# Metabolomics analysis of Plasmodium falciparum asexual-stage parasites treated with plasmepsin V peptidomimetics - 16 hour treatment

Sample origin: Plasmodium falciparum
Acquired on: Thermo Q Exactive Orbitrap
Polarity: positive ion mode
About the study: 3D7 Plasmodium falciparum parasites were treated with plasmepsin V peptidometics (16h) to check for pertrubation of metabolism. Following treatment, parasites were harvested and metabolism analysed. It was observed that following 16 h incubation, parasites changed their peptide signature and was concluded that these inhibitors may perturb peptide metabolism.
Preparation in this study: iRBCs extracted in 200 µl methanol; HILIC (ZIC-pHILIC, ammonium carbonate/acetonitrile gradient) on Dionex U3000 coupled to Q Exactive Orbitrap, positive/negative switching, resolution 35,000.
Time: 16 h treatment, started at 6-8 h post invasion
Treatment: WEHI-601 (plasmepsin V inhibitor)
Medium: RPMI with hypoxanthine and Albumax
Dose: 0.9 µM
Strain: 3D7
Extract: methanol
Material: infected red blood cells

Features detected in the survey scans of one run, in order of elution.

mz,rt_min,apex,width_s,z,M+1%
212.067,10.94,7.4e4,13,-,-
128.070,10.94,6.1e4,9,-,-
740.383,10.94,5.4e4,8,-,-
684.479,10.94,5.3e4,7,-,-
782.375,10.94,5.1e4,11,-,-
359.887,10.94,3.9e4,8,-,-
173.042,10.96,1.0e5,14,-,-
437.416,10.96,6.1e4,11,-,-
698.392,10.96,5.1e4,8,-,-
614.411,10.96,5.0e4,8,-,-
212.175,10.96,4.7e4,22,-,-
159.027,10.96,4.7e4,9,-,-
212.135,10.97,6.5e4,8,-,-
452.359,10.97,5.5e4,9,-,-
362.241,10.97,5.3e4,14,-,-
462.850,10.97,4.8e4,7,-,-
385.191,10.97,4.6e4,8,-,-
373.233,10.99,1.2e5,39,-,-
508.844,10.99,6.9e4,5,-,-
196.105,10.99,4.7e4,7,-,-
800.810,11.00,1.1e5,15,-,-
747.828,11.00,6.5e4,10,-,-
340.181,11.00,4.9e4,9,-,-
658.773,11.00,4.8e4,14,-,-
184.064,11.00,4.8e4,14,-,-
166.050,11.02,2.7e5,137,-,-
176.128,11.02,5.3e4,23,-,-
393.864,11.02,5.2e4,7,-,-
206.139,11.02,4.0e4,18,-,-
537.874,11.02,3.6e4,20,-,-
842.800,11.04,6.4e4,6,-,-
177.091,11.04,5.4e4,11,-,-
212.087,11.05,2.6e5,8,-,-
380.874,11.05,2.0e5,63,-,-
289.158,11.05,1.2e5,11,2,56
352.252,11.05,8.6e4,5,-,-
302.565,11.05,8.0e4,12,-,-
674.837,11.05,8.0e4,11,-,-
621.855,11.05,6.8e4,11,-,-
714.987,11.05,6.8e4,10,-,-
